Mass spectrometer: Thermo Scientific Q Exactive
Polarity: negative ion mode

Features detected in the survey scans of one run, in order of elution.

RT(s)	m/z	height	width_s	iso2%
124	202.026	3.6e4	22	-
125	125.900	3.3e5	19	-
125	158.847	1.3e5	21	-
125	127.897	1.2e5	18	-
125	94.981	5.9e4	26	-
125	218.006	4.2e4	16	-
125	114.936	3.3e4	12	-
125	121.944	3.3e4	14	-
126	199.964	3.4e4	22	-
126	173.968	9.2e4	24	-
126	156.999	3.2e4	20	-
127	71.014	1.6e5	17	-
127	165.078	2.8e4	12	-
129	178.051	1.7e5	12	-
130	194.956	4.9e4	31	-
131	464.302	3.4e4	10	-
133	173.004	3.6e4	20	-
133	164.984	9.5e4	39	-
134	152.937	3.1e4	40	-
135	163.988	5.0e4	40	-
137	166.018	5.3e4	27	-
138	167.837	4.0e4	7	-
139	252.002	3.1e4	26	-
139	146.028	7.6e4	18	-
139	92.899	2.9e4	40	-
141	278.938	4.4e4	40	46
141	252.998	3.1e4	38	-
143	365.246	1.1e5	30	-
143	285.972	3.7e4	27	-
143	148.864	3.2e4	41	-
145	110.899	5.3e4	37	-
145	198.934	4.7e4	19	-
148	358.980	5.5e4	10	-
148	499.656	4.4e4	9	-
148	235.006	3.8e4	16	-
148	356.983	1.5e5	9	-
148	354.986	1.5e5	9	-
148	303.980	1.3e5	10	-
148	246.982	1.0e5	10	-
148	222.010	4.8e4	16	-
148	490.490	4.1e4	8	-
148	382.486	4.0e4	8	-
148	367.244	4.0e4	26	-
148	489.491	3.7e4	10	-
148	252.974	3.3e4	10	-
148	437.486	3.1e4	7	-
148	496.993	2.9e4	8	-
148	427.654	2.8e4	7	-
149	328.484	2.7e5	10	-
149	330.482	2.5e5	10	-
149	199.970	1.8e5	11	-
149	248.979	1.7e5	10	-
149	301.983	1.6e5	11	-
149	355.985	1.5e5	9	-
149	462.990	1.4e5	11	67
149	331.480	1.4e5	10	-
149	460.993	9.3e4	9	-
149	118.001	8.8e4	16	-
149	409.986	5.9e4	9	56
149	498.325	5.8e4	7	-
149	353.988	5.6e4	7	-
149	171.004	5.6e4	14	-
149	305.977	5.3e4	10	-
149	461.991	5.0e4	9	-
149	515.992	3.9e4	11	84
149	436.488	3.6e4	9	-
149	383.485	3.6e4	9	-
149	466.983	3.5e4	10	-
149	348.998	2.8e4	13	-
150	108.920	1.6e5	11	-
150	106.923	1.6e5	11	-
150	127.944	1.0e5	12	-
150	357.982	8.6e4	9	-
150	332.479	6.2e4	10	-
150	183.999	5.4e4	16	-
150	110.917	5.3e4	10	-
150	498.991	5.3e4	9	-
150	407.989	3.6e4	10	-
150	226.005	3.3e4	14	-
150	329.483	3.4e5	10	-
150	123.949	3.0e5	12	-
150	74.940	2.9e5	13	-
150	125.946	2.9e5	12	-
150	116.004	1.1e5	18	-
150	250.977	1.1e5	10	-
150	91.967	9.9e4	11	-
150	169.007	5.8e4	13	-
150	176.953	4.2e4	13	-
150	94.991	2.9e4	19	-
150	695.333	2.8e4	9	-
151	327.486	1.4e5	10	-
151	144.870	1.1e5	42	-
151	224.007	7.1e4	13	-
151	299.986	6.6e4	10	-
151	200.932	6.0e4	20	-
151	182.002	5.8e4	18	-
151	242.961	5.8e4	29	-
151	178.950	5.1e4	12	-
151	237.003	4.9e4	16	-
151	500.322	4.5e4	8	-
151	302.981	4.4e4	8	-
151	497.659	4.1e4	9	-
151	349.996	4.0e4	10	-
151	326.487	3.4e4	10	-
151	694.666	3.3e4	7	-
151	408.988	3.2e4	12	-
151	350.995	2.9e4	13	-
151	426.988	2.8e4	9	-
153	139.985	3.1e4	10	-
154	96.922	2.2e5	43	-
154	146.867	1.1e5	42	-
154	286.968	4.8e4	29	-
154	170.911	3.8e4	41	-
154	241.965	3.1e4	25	-
154	108.902	8.1e4	40	-
154	152.002	6.2e4	6	-
154	132.954	4.7e4	35	-
154	162.023	4.1e4	8	-
154	108.030	3.1e4	18	-
155	130.957	1.2e5	34	-
155	168.914	6.1e4	44	-
155	208.991	5.9e4	6	-
155	207.994	5.4e4	5	-
155	160.935	1.6e5	4	-
155	99.009	1.1e5	5	-
155	190.037	9.0e4	7	-
155	200.961	5.7e4	4	-
155	176.981	4.4e4	46	-
155	145.062	2.9e4	18	-
156	216.981	1.9e5	5	-
156	192.959	1.5e5	12	-
156	173.968	1.1e5	5	-
156	149.024	1.0e5	6	-
156	197.958	9.2e4	41	-
156	131.014	6.9e4	4	-
156	132.946	5.4e4	8	-
156	159.939	4.8e4	3	-
156	130.017	4.8e4	3	-
156	148.028	4.6e4	3	-
156	218.031	4.6e4	3	-
156	180.860	4.4e4	7	-
156	219.027	4.1e4	3	-
156	279.039	3.7e4	6	-
156	199.964	3.4e4	4	-
156	129.039	2.9e4	18	-
157	198.954	3.1e5	42	-
157	252.942	1.3e5	6	-
157	79.957	8.9e4	9	-
157	255.822	8.3e4	4	-
157	257.819	8.2e4	4	-
157	218.965	6.2e4	13	-
157	254.939	5.2e4	8	-
157	173.004	4.8e4	27	-
157	251.945	3.3e4	7	-
157	94.965	2.0e5	11	-
157	128.892	1.5e5	9	103
157	166.836	9.7e4	5	-
157	322.077	7.3e4	4	-
157	168.832	5.0e4	7	-
157	276.978	3.3e4	3	-
157	76.012	3.2e4	34	-
158	225.026	2.8e5	5	-
158	223.029	2.7e5	5	-
158	140.963	2.5e5	4	-
158	150.056	1.9e5	19	-
158	159.905	1.5e5	4	-
158	307.112	1.0e5	5	-
158	204.043	8.3e4	6	-
158	83.001	7.8e4	5	-
158	122.976	6.0e4	6	-
158	122.025	5.8e4	32	-
158	302.066	4.7e4	18	-
158	189.034	4.6e4	4	-
158	418.326	4.4e4	26	-
158	317.059	4.0e4	4	-
158	261.055	3.6e4	5	-
158	214.016	3.4e4	3	-
158	206.040	3.1e4	6	-
158	100.040	2.9e4	21	-
158	124.040	2.8e4	5	-
159	244.100	3.1e5	4	-
159	126.905	2.8e5	4	-
159	256.077	2.1e5	4	-
159	99.009	1.7e5	24	-
159	213.052	1.3e5	9	-
159	186.925	1.2e5	3	-
159	124.988	1.1e5	8	-
159	112.988	1.1e5	9	-
159	111.009	9.8e4	21	-
159	119.976	9.2e4	8	-
159	280.076	8.8e4	4	-
159	189.861	8.2e4	7	-
159	303.233	6.7e4	41	-
159	130.992	6.6e4	4	-
159	97.965	6.1e4	5	-
159	105.961	5.9e4	158	-
159	319.056	5.8e4	5	-
159	171.831	5.5e4	8	-
159	138.890	4.8e4	4	-
159	145.014	4.7e4	9	-
159	210.842	4.6e4	8	-
159	165.981	4.4e4	7	-
159	282.985	3.9e4	5	-
159	124.984	3.1e4	26	-
159	155.046	3.1e4	5	-
159	186.958	3.0e4	4	-
159	132.900	2.4e5	5	-
159	158.847	2.4e5	9	-
159	154.869	1.3e5	8	-
159	250.048	5.0e4	5	-
159	211.036	4.8e4	13	-
159	162.906	3.6e4	10	-
159	212.839	2.8e4	6	-
160	167.837	3.3e5	8	-
160	174.839	2.9e5	5	-
160	169.834	2.6e5	8	-
160	171.832	1.2e5	8	-
160	157.863	1.1e5	7	-
160	176.836	8.1e4	5	-
160	203.799	7.8e4	8	-
160	152.884	7.7e4	10	-
160	236.005	7.3e4	6	-
160	228.026	5.3e4	18	-
160	138.056	4.4e4	17	-
160	173.829	4.1e4	11	-
160	191.859	4.0e4	8	-
160	173.843	3.8e4	4	-
160	252.045	3.5e4	4	-
160	111.947	2.9e4	7	-
160	389.291	3.2e5	59	-
160	172.842	2.8e5	5	-
160	140.994	2.5e5	20	-
160	417.322	1.6e5	54	-
160	196.811	1.6e5	7	-
160	142.991	9.3e4	20	-
160	242.042	5.5e4	12	-
160	199.895	4.6e4	4	-
160	121.072	4.2e4	7	-
160	116.934	4.1e4	5	-
160	219.855	4.1e4	10	-
160	332.916	3.5e4	8	-
160	175.840	2.8e4	4	-
161	141.070	2.7e5	4	-
161	166.051	1.9e5	17	-
161	136.862	1.4e5	32	-
161	156.866	8.2e4	6	-
161	150.887	8.5e4	8	-
161	330.919	6.9e4	7	-
161	151.874	5.3e4	7	-
161	208.845	4.4e4	7	-
161	153.871	4.0e4	6	-
161	248.973	3.5e4	61	-
162	139.998	1.3e5	15	-
162	268.801	8.6e4	6	-
162	197.719	8.6e4	5	-
162	177.845	7.3e4	9	-
162	195.724	6.9e4	5	-
162	179.842	5.9e4	10	-
162	270.798	5.8e4	8	-
162	266.804	5.7e4	6	-
162	202.026	5.6e4	27	-
162	141.995	4.2e4	20	-
162	221.852	4.2e4	11	-
162	199.715	4.0e4	5	-
163	197.898	7.4e4	7	-
163	195.899	6.1e4	8	-
163	127.997	5.6e4	29	-
163	199.896	3.8e4	6	-
163	132.992	3.3e4	22	-
163	154.051	2.8e4	32	-
163	179.038	1.3e5	9	-
163	136.040	6.7e4	71	-
163	113.989	4.0e4	106	-
163	77.015	3.8e4	62	-
163	127.015	3.5e4	51	-
164	151.040	1.7e5	193	-
164	83.001	7.3e4	16	-
164	105.046	3.7e4	31	-
164	157.037	2.0e5	8	-
164	114.020	7.9e4	179	-
165	119.947	3.4e5	18	-
165	189.858	7.0e4	17	-
165	158.989	4.9e4	34	-
165	159.879	3.0e4	15	-
166	141.070	2.7e5	5	-
166	167.837	1.2e5	3	-
166	121.944	1.2e5	18	-
166	203.023	6.0e4	27	-
166	140.964	3.0e5	15	-
166	179.038	1.4e5	4	-
166	187.861	1.0e5	17	-
166	97.030	6.1e4	182	-
166	198.892	3.7e4	10	-
168	140.963	2.0e5	7	-
168	141.868	3.3e4	14	-
168	198.975	3.4e4	15	-
169	182.921	3.5e4	13	-
169	155.010	5.0e4	7	-
170	127.001	2.2e5	27	-
170	176.002	3.2e4	7	-
170	114.013	2.8e4	14	-
170	123.858	2.8e4	17	-
170	92.034	2.8e5	11	-
170	157.872	1.0e5	17	-
171	155.874	2.9e5	22	-
171	164.139	7.9e4	8	-
171	174.992	7.6e4	29	-
171	232.975	4.9e4	24	-
171	222.937	4.9e4	14	-
171	159.869	3.7e4	18	-
171	187.042	3.5e4	4	-
172	138.860	9.4e4	28	-
172	115.021	7.7e4	9	-
172	219.077	6.3e4	17	-
172	305.023	5.6e4	21	-
172	299.006	3.6e4	24	-
172	171.027	3.3e4	10	-
172	98.949	2.8e4	16	-
172	143.021	2.2e5	31	-
172	180.923	1.4e5	21	-
172	157.871	6.2e4	22	-
172	104.044	5.5e4	11	-
172	103.025	5.0e4	19	-
172	83.049	4.9e4	8	-
172	121.073	3.8e4	8	-
172	137.991	3.7e4	21	-
173	165.038	2.1e5	21	-
173	142.998	2.0e5	7	-
173	89.051	7.5e4	7	-
173	164.042	8.8e4	21	-
173	133.031	6.9e4	10	-
173	158.072	3.7e4	34	-
174	168.013	6.1e4	18	-
174	182.922	4.2e4	14	-
174	263.012	3.6e4	18	-
175	199.098	1.8e5	182	-
175	121.072	4.5e4	18	-
175	139.040	3.3e4	17	-
175	167.016	2.8e4	16	-
176	141.071	3.0e5	18	-
176	170.082	3.5e4	33	-
176	190.044	2.8e4	7	-
176	130.059	5.2e4	37	-
177	222.030	7.6e4	15	-
177	199.134	5.1e4	134	-
177	156.067	2.9e4	26	-
178	177.077	9.7e4	18	-
178	243.103	7.1e4	10	-
178	144.992	4.1e4	92	-
178	145.051	3.3e5	18	-
178	244.100	3.0e5	8	-
178	157.087	2.3e5	178	-
178	146.082	2.1e5	7	-
178	88.040	1.3e5	14	-
178	285.086	1.2e5	6	-
178	158.939	1.1e5	24	-
178	234.976	9.0e4	31	-
178	300.106	7.1e4	9	-
178	437.214	6.5e4	4	-
178	158.061	6.2e4	11	-
178	307.095	5.6e4	9	-
178	261.041	4.2e4	7	-
178	219.101	3.5e4	7	-
178	157.994	3.3e4	26	-
178	96.962	3.3e4	13	-
178	153.017	3.0e4	40	-
179	127.897	3.0e5	35	-
179	162.056	1.8e5	8	-
179	160.936	1.5e5	15	-
179	175.025	1.4e5	9	-
179	116.051	1.4e5	7	-
179	253.031	7.3e4	27	-
179	165.069	6.6e4	7	-
179	328.078	5.9e4	7	-
179	157.077	5.4e4	11	-
179	142.066	4.9e4	6	-
179	249.049	4.7e4	7	-
179	159.939	4.7e4	20	-
179	216.088	3.9e4	17	-
179	322.077	3.2e4	8	-
179	193.108	2.8e4	32	-
179	163.024	2.8e4	9	-
179	140.963	3.0e5	12	-
179	114.936	1.6e5	17	-
179	143.991	1.1e5	20	-
179	183.103	9.3e4	178	-
179	145.087	6.0e4	59	-
179	118.066	5.4e4	9	-
179	133.051	5.2e4	31	-
179	224.027	3.2e4	9	-
179	187.107	3.2e4	31	-
180	144.045	1.3e5	15	-
180	164.140	1.1e5	6	-
180	103.957	3.7e4	16	-
181	141.071	2.4e5	2	-
181	218.208	5.7e4	6	-
181	120.038	5.6e4	30	-
181	96.009	3.2e4	20	-
181	328.984	3.1e4	14	-
181	101.981	2.8e4	15	-
